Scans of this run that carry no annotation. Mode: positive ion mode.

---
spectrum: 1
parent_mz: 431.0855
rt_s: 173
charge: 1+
peakList:
  208.9221: 58
  210.9022: 63
  311.3479: 33
  318.8907: 568
  320.8929: 999
  321.8452: 34
  340.9951: 64
  341.9907: 50
  342.9948: 374
  413.0747: 700
  414.0779: 121

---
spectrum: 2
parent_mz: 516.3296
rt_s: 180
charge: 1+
peakList:
  339.0997: 62
  355.2592: 62
  373.2596: 75
  374.2567: 49
  414.0713: 58
  416.1736: 52
  418.2002: 72
  430.5247: 56
  453.1892: 59
  460.3056: 112
  463.0614: 74
  468.7450: 62
  471.1604: 93
  472.1482: 313
  473.2664: 285
  474.1727: 85
  480.9413: 274
  484.7839: 47
  487.3113: 114
  488.2288: 98
  494.2657: 52
  495.7704: 65
  498.0438: 999
  499.1633: 888
  500.1001: 151
  502.1401: 66
  507.0928: 299
  507.9475: 234

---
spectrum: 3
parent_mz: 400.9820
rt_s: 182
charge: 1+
peakList:
  151.0267: 40
  199.0266: 87
  201.1229: 38
  227.0938: 63
  255.2038: 36
  271.9552: 46
  283.2757: 56
  299.1727: 122
  300.2102: 248
  301.2007: 166
  311.3261: 83
  328.9253: 64
  339.2541: 95
  341.1065: 48
  345.2762: 65
  354.3764: 51
  357.1628: 100
  359.1761: 49
  365.1454: 94
  369.1180: 50
  373.1801: 57
  375.8631: 41
  383.0894: 999
  384.1234: 265
  384.9228: 62
  385.9554: 397
  391.8392: 74
  392.7908: 178

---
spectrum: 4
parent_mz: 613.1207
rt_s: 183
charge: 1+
peakList:
  201.1203: 80
  281.1362: 54
  283.0526: 65
  355.0064: 423
  356.0042: 775
  357.0262: 999
  358.0226: 962
  371.1188: 55
  374.2098: 72
  421.4024: 60
  494.4745: 70
  515.4623: 129
  549.0593: 58
  551.3210: 71
  553.1884: 79
  569.1786: 157
  571.0464: 65
  576.8796: 55
  579.9764: 186
  586.4802: 118
  591.3083: 67
  594.4902: 369
  595.3497: 874
  596.1845: 421
  597.0547: 113
  601.3168: 201
  604.1360: 152
  604.9269: 72

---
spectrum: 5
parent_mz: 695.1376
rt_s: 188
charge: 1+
peakList:
  355.3785: 92
  435.4612: 64
  510.3835: 192
  554.3549: 64
  590.4274: 121
  597.5604: 247
  598.2545: 62
  609.1944: 82
  610.4519: 182
  621.4442: 81
  635.3687: 146
  637.5154: 77
  642.2372: 67
  651.3055: 90
  653.0538: 62
  659.1799: 92
  667.2018: 123
  674.1649: 139
  677.1961: 999
  678.1304: 798
  679.0286: 115
  680.0651: 61
  681.4404: 81
  684.2435: 69
  686.0106: 147
  686.6467: 102
  687.2846: 65
  689.4119: 62

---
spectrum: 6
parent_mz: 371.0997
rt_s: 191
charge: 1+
peakList:
  91.0572: 115
  111.0437: 40
  149.0441: 70
  266.9984: 47
  268.2641: 57
  268.9773: 78
  285.0085: 999
  299.0614: 47
  355.0686: 378
  371.0998: 103

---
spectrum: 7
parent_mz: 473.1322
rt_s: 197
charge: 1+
peakList:
  278.7639: 46
  295.8206: 37
  298.2719: 39
  353.0679: 37
  375.3231: 151
  387.3995: 44
  388.8621: 81
  393.1128: 42
  397.3254: 79
  399.1060: 55
  403.0396: 49
  413.0315: 888
  416.2701: 67
  417.1769: 256
  419.3138: 49
  427.3460: 91
  429.2496: 251
  431.0018: 999
  431.6859: 58
  437.1537: 152
  443.0508: 127
  446.0809: 40
  450.9828: 38
  454.1757: 70
  455.2224: 872
  456.2218: 311
  463.9126: 358
  464.9688: 111

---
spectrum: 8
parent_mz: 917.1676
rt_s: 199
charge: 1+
peakList:
  445.3386: 30
  603.8676: 46
  718.8093: 32
  808.8694: 229
  819.6817: 62
  873.4879: 38
  881.5774: 94
  884.2493: 52
  891.0757: 40
  899.2075: 999
  900.1630: 211
  902.4910: 116

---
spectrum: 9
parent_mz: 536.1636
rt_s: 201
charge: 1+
peakList:
  149.0443: 433
  167.0548: 140
  221.0835: 97
  223.0629: 83
  239.0941: 56
  281.0500: 612
  299.0605: 999
  326.9633: 32
  341.0166: 72
  344.9749: 243
  359.0270: 151
  415.0346: 338
  520.9166: 40

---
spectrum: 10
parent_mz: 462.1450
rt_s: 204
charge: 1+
peakList:
  444.1383: 124
  445.1040: 999
  453.0803: 35

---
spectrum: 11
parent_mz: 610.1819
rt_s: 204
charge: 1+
peakList:
  91.0571: 40
  149.0442: 141
  167.0548: 48
  221.0833: 260
  239.0937: 134
  281.0498: 133
  285.0084: 363
  299.0603: 200
  344.9746: 61
  355.0682: 999
  400.9825: 83
  415.0342: 79
  418.9928: 71

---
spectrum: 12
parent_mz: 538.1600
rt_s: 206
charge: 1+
peakList:
  149.0444: 655
  150.0432: 89
  151.0408: 180
  167.0548: 242
  221.0837: 119
  223.0654: 103
  281.0500: 518
  282.0501: 283
  283.0473: 606
  299.0606: 791
  300.0610: 402
  301.0576: 999
  341.0154: 63
  343.0131: 99
  344.9753: 121
  345.9769: 95
  346.9727: 340
  359.0274: 85
  360.0257: 80
  361.0248: 172
  415.0304: 62
  416.0361: 91
  417.0329: 579
  460.9505: 163
  478.9619: 70
  520.0209: 70
  521.9163: 224
  522.9146: 208

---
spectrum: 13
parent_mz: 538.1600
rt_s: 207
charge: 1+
peakList:
  281.0025: 71
  281.9997: 33
  282.9510: 104
  505.0754: 333
  520.2335: 139
  521.1056: 999

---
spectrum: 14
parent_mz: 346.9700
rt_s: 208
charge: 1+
peakList:
  108.0439: 999
  109.0476: 90
  239.0802: 102
  254.0448: 77
  269.9774: 135
  271.9584: 49
  311.0397: 154
  329.0505: 598
  346.9683: 50

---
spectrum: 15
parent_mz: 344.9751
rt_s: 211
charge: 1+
peakList:
  233.1833: 32
  315.0272: 40
  326.1607: 118
  327.1000: 999
  328.2191: 56
  328.9220: 252

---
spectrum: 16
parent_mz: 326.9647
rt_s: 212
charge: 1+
peakList:
  95.0856: 8
  98.9839: 208
  109.1009: 10
  133.0851: 11
  174.9913: 63
  233.0354: 16
  268.9770: 13
  285.0086: 28
  286.0092: 9
  296.9140: 8
  297.0097: 11
  308.0615: 33
  309.0654: 15
  311.9409: 18
  312.9405: 7
  326.9624: 999

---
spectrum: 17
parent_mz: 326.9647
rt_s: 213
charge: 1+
peakList:
  133.0899: 54
  174.9426: 99
  250.9676: 999
  253.1905: 42
  280.9959: 40
  296.9472: 40
  308.1675: 86
  309.1141: 180
  310.1451: 34
  318.1366: 47

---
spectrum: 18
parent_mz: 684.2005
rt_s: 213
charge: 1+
peakList:
  91.0572: 108
  102.1057: 32
  121.9827: 36
  136.1054: 33
  149.0444: 367
  167.0551: 115
  175.9907: 32
  209.0565: 33
  221.0837: 351
  225.0425: 295
  227.0215: 37
  239.0940: 175
  239.7251: 34
  281.0507: 139
  285.0085: 331
  289.0737: 32
  299.0608: 128
  314.9807: 31
  324.9865: 68
  325.8490: 35
  341.0164: 423
  355.0674: 200
  359.0269: 999
  400.9849: 112
  418.9943: 58

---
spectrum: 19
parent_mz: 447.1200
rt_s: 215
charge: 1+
peakList:
  91.0576: 82
  132.9430: 50
  142.8442: 51
  149.0443: 354
  149.9111: 49
  151.0407: 97
  167.0553: 140
  174.9372: 67
  207.1927: 53
  223.0604: 52
  225.0441: 79
  258.1190: 56
  292.0752: 50
  316.0593: 50
  326.9816: 135
  341.0233: 59
  342.0150: 76
  343.0135: 554
  347.2092: 57
  359.0260: 186
  360.0280: 194
  361.0244: 999
  405.9403: 135
  406.9371: 72
  420.1834: 51

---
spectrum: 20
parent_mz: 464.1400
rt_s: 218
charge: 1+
peakList:
  128.9538: 93
  147.1194: 87
  158.9633: 101
  161.0914: 65
  188.1331: 75
  193.1590: 80
  207.0459: 78
  227.9407: 64
  227.9468: 65
  316.8437: 72
  327.9640: 81
  404.9384: 999
  406.9121: 112
  408.1554: 75
  429.0187: 78
  446.0002: 437
  446.0529: 69

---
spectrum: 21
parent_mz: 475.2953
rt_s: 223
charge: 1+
peakList:
  338.9800: 49
  363.1947: 147
  407.0742: 35
  415.3823: 67
  416.2511: 88
  419.1567: 999
  438.8780: 31
  457.2959: 174
  458.2616: 111
  466.3399: 75

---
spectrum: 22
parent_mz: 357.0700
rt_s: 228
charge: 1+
peakList:
  115.1316: 100
  133.0193: 91
  171.0871: 50
  179.1650: 41
  199.0983: 45
  200.0269: 44
  205.0194: 53
  221.0106: 74
  227.1370: 123
  245.1400: 434
  265.1169: 113
  267.0518: 161
  268.1130: 87
  269.0121: 647
  271.8041: 53
  283.2978: 71
  284.8812: 85
  287.0997: 55
  300.0540: 50
  311.1205: 43
  313.0757: 146
  321.3491: 58
  327.0242: 50
  338.0302: 42
  339.1715: 999
  340.1432: 395
  341.0547: 188
  348.3613: 284

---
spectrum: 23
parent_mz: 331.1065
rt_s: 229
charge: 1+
peakList:
  98.9838: 453
  108.0439: 999
  128.9529: 62
  176.9882: 52
  203.1059: 31
  238.0490: 79
  331.1054: 296

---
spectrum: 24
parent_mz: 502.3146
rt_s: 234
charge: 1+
peakList:
  121.0278: 483
  137.9700: 296
  249.3013: 318
  366.0856: 419
  395.0671: 518
  485.1238: 999

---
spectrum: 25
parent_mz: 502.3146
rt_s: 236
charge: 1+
peakList:
  221.0242: 49
  281.0225: 166
  337.0393: 35
  361.3062: 276
  366.1097: 34
  366.9205: 45
  395.2931: 88
  411.8223: 37
  415.1885: 178
  416.2558: 37
  418.0504: 36
  440.1036: 40
  441.3674: 32
  443.1548: 43
  444.3384: 42
  449.0531: 37
  453.3857: 35
  454.1942: 50
  458.2892: 43
  459.2372: 215
  467.3725: 61
  471.4385: 92
  484.1347: 638
  485.2466: 999
  493.3854: 300
  494.1989: 66
  496.4619: 86
  499.0497: 43

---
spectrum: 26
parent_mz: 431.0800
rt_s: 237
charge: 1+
peakList:
  158.9230: 109
  208.8913: 82
  210.9389: 45
  318.8944: 446
  320.8835: 999
  340.9960: 49
  342.0240: 44
  342.9965: 307
  413.1768: 89
  414.1622: 81

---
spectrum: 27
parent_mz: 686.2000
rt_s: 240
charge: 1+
peakList:
  295.0816: 32
  341.0850: 77
  342.0210: 39
  343.0774: 117
  355.1031: 154
  356.2193: 62
  357.0629: 122
  429.0781: 438
  430.0417: 490
  431.0756: 999
  653.2466: 78
  663.9535: 35
  668.3513: 85
  669.1522: 60
  674.6537: 82

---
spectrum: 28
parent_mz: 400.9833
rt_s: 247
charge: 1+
peakList:
  199.0818: 78
  201.1883: 65
  227.1418: 83
  255.2448: 51
  299.1529: 219
  300.1259: 367
  301.2207: 169
  311.3459: 52
  327.2492: 77
  329.1852: 57
  341.0997: 274
  356.9893: 87
  365.2939: 156
  366.0645: 56
  371.0900: 565
  373.3605: 89
  374.1823: 71
  382.2759: 92
  383.1647: 999
  384.2513: 247
  385.8936: 319
  389.3009: 65
  389.9910: 48
  391.9864: 183
  392.8086: 382
  396.2794: 95
  397.0198: 85
  400.9859: 349

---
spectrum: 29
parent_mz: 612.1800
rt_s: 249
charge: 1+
peakList:
  91.0570: 76
  149.0443: 183
  151.0405: 53
  167.0548: 48
  221.0833: 251
  222.0842: 66
  223.0795: 131
  239.0936: 196
  240.0929: 60
  241.0915: 68
  281.0498: 117
  282.0505: 50
  283.0483: 90
  285.0081: 350
  286.0083: 141
  287.0051: 239
  299.0606: 160
  300.0612: 69
  301.0573: 163
  316.6872: 31
  346.9718: 53
  355.0685: 609
  356.0682: 396
  357.0657: 999
  401.9822: 40
  402.9809: 108
  417.0305: 97
  420.9908: 97

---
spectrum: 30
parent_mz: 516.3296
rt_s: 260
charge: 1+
peakList:
  327.3588: 60
  378.3697: 91
  379.9758: 440
  384.1769: 55
  394.9460: 47
  396.3175: 56
  402.0214: 77
  420.2483: 70
  431.0026: 223
  441.2763: 54
  445.4584: 99
  454.2229: 51
  455.2849: 100
  460.2988: 56
  473.3360: 122
  481.3335: 269
  484.2539: 48
  486.0728: 75
  487.8150: 150
  497.7007: 187
  498.3345: 570
  499.2233: 999
  500.2111: 60
  501.4684: 120
  502.1992: 57
  504.9578: 55
  507.4648: 209
  508.1458: 227

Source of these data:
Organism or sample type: Homo sapiens
Instrument: LTQ Orbitrap Velos
Preparation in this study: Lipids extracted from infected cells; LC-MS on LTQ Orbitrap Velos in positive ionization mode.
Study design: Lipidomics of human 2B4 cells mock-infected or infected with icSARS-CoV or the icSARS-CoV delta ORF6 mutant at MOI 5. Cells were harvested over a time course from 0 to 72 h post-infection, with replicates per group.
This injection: time: 60 h post-infection; dose: MOI 5; method: lipidomics, positive ionization, LTQ Orbitrap Velos; material: cells; strain: 2B4; treatment: icSARS-CoV delta ORF6 mutant infection
Dataset: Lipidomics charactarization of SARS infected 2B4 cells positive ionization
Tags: proteomics
